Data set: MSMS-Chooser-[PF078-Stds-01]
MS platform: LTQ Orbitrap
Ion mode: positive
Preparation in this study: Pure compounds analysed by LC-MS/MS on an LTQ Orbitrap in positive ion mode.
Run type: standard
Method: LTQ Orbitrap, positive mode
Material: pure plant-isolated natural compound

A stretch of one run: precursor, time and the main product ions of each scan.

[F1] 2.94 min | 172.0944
dominant: [172.0941]
major: [148.9767]
minor: [89.9401, 94.0324, 107.9503, 122.0189, 130.9660, 150.0143]
trace: [71.9298, 125.9613]

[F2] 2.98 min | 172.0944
dominant: [172.0941]
major: [148.9767]
minor: [89.9400, 94.0323, 107.9503, 130.9659, 150.0141]
trace: [84.9599, 122.0190, 125.9611]

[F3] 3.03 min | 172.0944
dominant: [148.9768, 172.0940]
minor: [89.9400, 94.0322, 107.9504, 122.0191, 125.9607, 130.9661, 150.0139]
trace: [84.9606]

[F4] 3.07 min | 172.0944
dominant: [172.0942]
major: [148.9769]
minor: [89.9400, 94.0321, 122.0189, 130.9665, 150.0141]
trace: [71.9298, 107.9505, 125.9608]

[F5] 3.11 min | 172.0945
dominant: [148.9769, 172.0940]
minor: [89.9401, 94.0323, 107.9503, 122.0190, 125.9607, 130.9662, 150.0139]
trace: [132.0039]

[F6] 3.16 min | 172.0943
dominant: [172.0941]
major: [148.9769]
minor: [89.9402, 94.0325, 130.9668, 150.0137]
trace: [84.9600, 107.9505, 122.0191, 125.9609]

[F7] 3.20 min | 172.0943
dominant: [172.0941]
major: [148.9769]
minor: [89.9401, 94.0323, 107.9504, 130.9660, 150.0139]
trace: [71.9297, 122.0189, 125.9609]

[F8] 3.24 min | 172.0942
dominant: [172.0941]
major: [148.9768]
minor: [89.9400, 94.0323, 107.9503, 122.0191, 130.9659, 150.0144]
trace: [84.9596, 125.9609]

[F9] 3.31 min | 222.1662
dominant: [152.9522]
major: [84.9605, 154.9674, 180.9846]
minor: [79.0223, 156.9473, 170.9622, 198.9572]
trace: [62.0194, 162.9739]

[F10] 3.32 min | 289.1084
dominant: [289.1081]
minor: [90.9771, 205.0512, 220.0743]
trace: [65.9591, 119.8335, 191.0705, 199.8912, 219.0663]

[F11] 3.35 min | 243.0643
dominant: [84.9604]
major: [180.9839, 182.9803, 243.0644]
minor: [162.9744, 164.9694]

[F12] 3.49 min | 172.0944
dominant: [172.0940]
major: [148.9767]
minor: [89.9400, 94.0322, 122.0190, 130.9663, 150.0143]
trace: [84.9598, 107.9503, 125.9608]

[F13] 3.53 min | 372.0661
dominant: [98.9844]
minor: [174.9919, 250.9993, 327.0079]
trace: [52.0182, 82.0276, 318.2356, 344.4243]

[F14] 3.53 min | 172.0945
dominant: [172.0943]
major: [148.9771]
minor: [89.9403, 94.0325, 122.0190, 130.9663, 150.0140]
trace: [84.9600, 107.9505, 125.9611]

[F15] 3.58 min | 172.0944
dominant: [172.0943]
major: [148.9768]
minor: [89.9402, 94.0322, 107.9506, 122.0193, 130.9666, 150.0145]
trace: [84.9602, 125.9604]

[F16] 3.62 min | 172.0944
dominant: [172.0941]
major: [148.9769]
minor: [89.9400, 94.0324, 107.9504, 130.9662, 150.0140]
trace: [84.9601, 122.0188, 125.9609]

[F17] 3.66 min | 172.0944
dominant: [172.0939]
major: [148.9767]
minor: [89.9400, 94.0322, 130.9661, 150.0139]
trace: [84.9600, 107.9503, 122.0189, 125.9607]

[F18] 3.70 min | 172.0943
dominant: [172.0941]
major: [148.9767]
minor: [89.9400, 94.0324, 122.0190, 130.9661, 150.0139]
trace: [72.9377, 84.9600, 107.9505]

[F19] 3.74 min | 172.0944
dominant: [172.0940]
major: [148.9766]
minor: [89.9400, 94.0322, 107.9502, 122.0191, 130.9660, 150.0138]
trace: [84.9599, 125.9608]

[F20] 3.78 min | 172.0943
dominant: [172.0940]
major: [148.9770]
minor: [89.9401, 94.0322, 130.9660, 150.0141]
trace: [101.9819, 107.9505, 122.0190, 125.9608]

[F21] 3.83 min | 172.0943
dominant: [172.0941]
major: [148.9769, 150.0139]
minor: [89.9402, 94.0322, 122.0192, 130.9663]
trace: [107.9505, 125.9614, 132.0035]

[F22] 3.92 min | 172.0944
dominant: [172.0940]
major: [148.9770]
minor: [94.0323, 122.0187, 130.9663, 150.0143]
trace: [84.9603, 89.9402, 107.9503, 125.9610]

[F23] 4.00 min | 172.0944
dominant: [172.0941]
minor: [89.9400, 94.0324, 122.0192, 148.9769, 150.0141]
trace: [107.9501, 125.9612, 128.9498, 130.9662]

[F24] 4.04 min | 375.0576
dominant: [333.0648]
minor: [314.0106, 315.0535, 351.0764]
trace: [297.0432, 375.0576]

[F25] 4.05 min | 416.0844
dominant: [333.0648]
major: [315.0549, 393.0677]
minor: [351.0773, 375.0582]
trace: [119.0858, 297.0441, 314.0101]

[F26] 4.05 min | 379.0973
dominant: [333.0648]
major: [315.0540]
minor: [351.0750]
trace: [314.0094]

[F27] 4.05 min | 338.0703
dominant: [333.0649]
minor: [314.0107, 315.0541]
trace: [259.0975, 297.0442, 303.0184]

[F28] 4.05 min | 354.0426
dominant: [331.0269]
major: [349.0375, 354.0428]
minor: [313.0157, 326.9958]
trace: [103.0757, 290.9949, 310.9996, 329.0112, 345.0063]

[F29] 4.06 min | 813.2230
dominant: [333.0648]
major: [555.1330]
minor: [315.0538, 351.0755, 573.1459]
trace: [259.0974, 297.0412, 314.0112]

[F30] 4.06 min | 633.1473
dominant: [333.0648]
major: [555.1328]
minor: [315.0542, 351.0755]
trace: [297.0450, 314.0103, 375.0583, 393.0677, 573.1496]

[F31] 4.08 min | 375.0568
dominant: [333.0650]
minor: [314.0097, 315.0544, 351.0750, 375.0574]
trace: [297.0450]

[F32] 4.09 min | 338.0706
dominant: [333.0649]
minor: [314.0101, 315.0544]
trace: [259.0972, 297.0436]

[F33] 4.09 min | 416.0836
dominant: [333.0648]
major: [315.0540]
minor: [351.0759, 375.0582, 393.0675]
trace: [297.0428, 314.0102]

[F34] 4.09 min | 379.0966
dominant: [333.0649]
minor: [315.0543, 351.0759]
trace: [297.0444, 314.0101]

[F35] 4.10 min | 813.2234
dominant: [333.0649]
major: [555.1336]
minor: [315.0545, 351.0760]
trace: [259.0974, 297.0433, 314.0098, 573.1418]

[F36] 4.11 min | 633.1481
dominant: [333.0649]
major: [555.1354]
minor: [314.0097, 315.0545, 351.0781]
trace: [280.1992, 375.0580, 376.9276, 393.0683, 573.1398]

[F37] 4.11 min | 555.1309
dominant: [333.0646]
major: [315.0551, 555.1323]
minor: [314.0115, 351.0768]
trace: [92.0109, 94.0143, 129.1564, 297.0430, 499.6747]

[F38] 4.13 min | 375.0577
dominant: [333.0651]
major: [315.0540]
minor: [351.0756, 375.0556]
trace: [190.9552, 332.0217]

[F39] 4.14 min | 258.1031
dominant: [205.0497, 243.0653]
major: [217.0494, 241.0860, 244.0733]
minor: [101.9499, 189.0551, 197.9753, 229.0500, 230.0573]

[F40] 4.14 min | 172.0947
dominant: [172.0945]
minor: [94.0326, 148.9771, 150.0143]
trace: [89.9404, 107.9503, 122.0193, 125.9608, 130.9665, 132.0040]

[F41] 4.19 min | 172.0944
dominant: [172.0942]
minor: [94.0322, 122.0193, 148.9767, 150.0141]
trace: [84.9597, 89.9402, 125.9605, 130.9660, 132.0036]

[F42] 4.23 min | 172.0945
dominant: [172.0941]
minor: [94.0322, 148.9770, 150.0141]
trace: [84.9601, 89.9401, 107.9502, 122.0191, 128.9508, 130.9662]

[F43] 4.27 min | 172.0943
dominant: [172.0941]
minor: [94.0323, 148.9765, 150.0140]
trace: [84.9601, 89.9402, 107.9503, 122.0193, 125.9614, 130.9666]

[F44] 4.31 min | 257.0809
dominant: [257.0804]
minor: [92.0108, 134.9561, 150.9511, 178.9460, 196.9565, 229.0851, 242.0564]
trace: [136.8444, 140.0675]

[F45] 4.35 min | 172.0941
dominant: [172.0939]
minor: [94.0322, 148.9765, 150.0140]
trace: [89.9400, 107.9506, 122.0190, 130.9660]

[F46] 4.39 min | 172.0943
dominant: [172.0939]
minor: [94.0321, 122.0190, 148.9770, 150.0141]
trace: [89.9400, 92.0100, 107.9504, 130.9659, 132.0034]

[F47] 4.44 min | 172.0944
dominant: [172.0940]
minor: [94.0325, 148.9768, 150.0138]
trace: [84.9599, 89.9398, 107.9504, 122.0190, 125.9614, 130.9660]

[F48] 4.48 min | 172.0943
dominant: [172.0941]
minor: [94.0323, 148.9764, 150.0139]
trace: [71.9298, 89.9403, 92.0053, 122.0191, 128.9505, 130.9661]

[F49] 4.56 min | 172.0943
dominant: [172.0941]
minor: [94.0326, 148.9764, 150.0139]
trace: [89.9402, 114.1551, 122.0188, 128.9507, 130.9657, 167.9539]

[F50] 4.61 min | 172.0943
dominant: [172.0938]
minor: [94.0321, 148.9768, 150.0144]
trace: [87.8885, 89.9397, 107.9505, 122.0189, 130.9658]

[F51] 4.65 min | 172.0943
dominant: [172.0941]
minor: [94.0323, 148.9769, 150.0139]
trace: [67.8924, 84.9603, 89.9400, 107.9507, 122.0191, 130.9665]

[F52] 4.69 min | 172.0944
dominant: [172.0942]
minor: [94.0322, 122.0189, 148.9771, 150.0141]
trace: [54.0555, 68.0005, 88.9530, 89.9400, 130.9661]

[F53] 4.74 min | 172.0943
dominant: [172.0941]
minor: [94.0321, 148.9766, 150.0138]
trace: [67.8977, 75.0533, 89.9400, 107.9507, 122.0191, 130.9664]

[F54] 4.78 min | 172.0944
dominant: [172.0941]
minor: [94.0323, 148.9770]
trace: [67.0198, 84.9598, 89.9402, 122.0183, 130.9662, 149.9408, 150.0138]

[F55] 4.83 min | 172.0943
dominant: [172.0941]
minor: [94.0323, 148.9770, 150.0143]
trace: [78.0948, 122.0188, 128.9510, 130.9667]

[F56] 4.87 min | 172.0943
dominant: [172.0940]
minor: [94.0323, 148.9769, 150.0141]
trace: [84.9601, 89.9400, 107.9502, 122.0191, 130.9660, 164.1228]

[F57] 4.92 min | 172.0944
dominant: [172.0942]
minor: [94.0324, 150.0142]
trace: [92.0105, 97.0653, 118.9989, 122.0189, 128.9499, 130.9668, 148.9768]

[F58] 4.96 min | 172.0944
dominant: [172.0940]
minor: [94.0320, 150.0142]
trace: [74.9407, 122.0186, 132.0036, 148.9766]

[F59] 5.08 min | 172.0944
dominant: [172.0940]
minor: [94.0323, 150.0140]
trace: [79.9422, 84.9595, 107.8504, 122.0189, 130.9661, 148.9767]

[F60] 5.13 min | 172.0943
dominant: [172.0939]
minor: [94.0324, 150.0138]
trace: [71.8927, 88.9230, 89.9402, 117.9830, 122.0190, 148.9771]
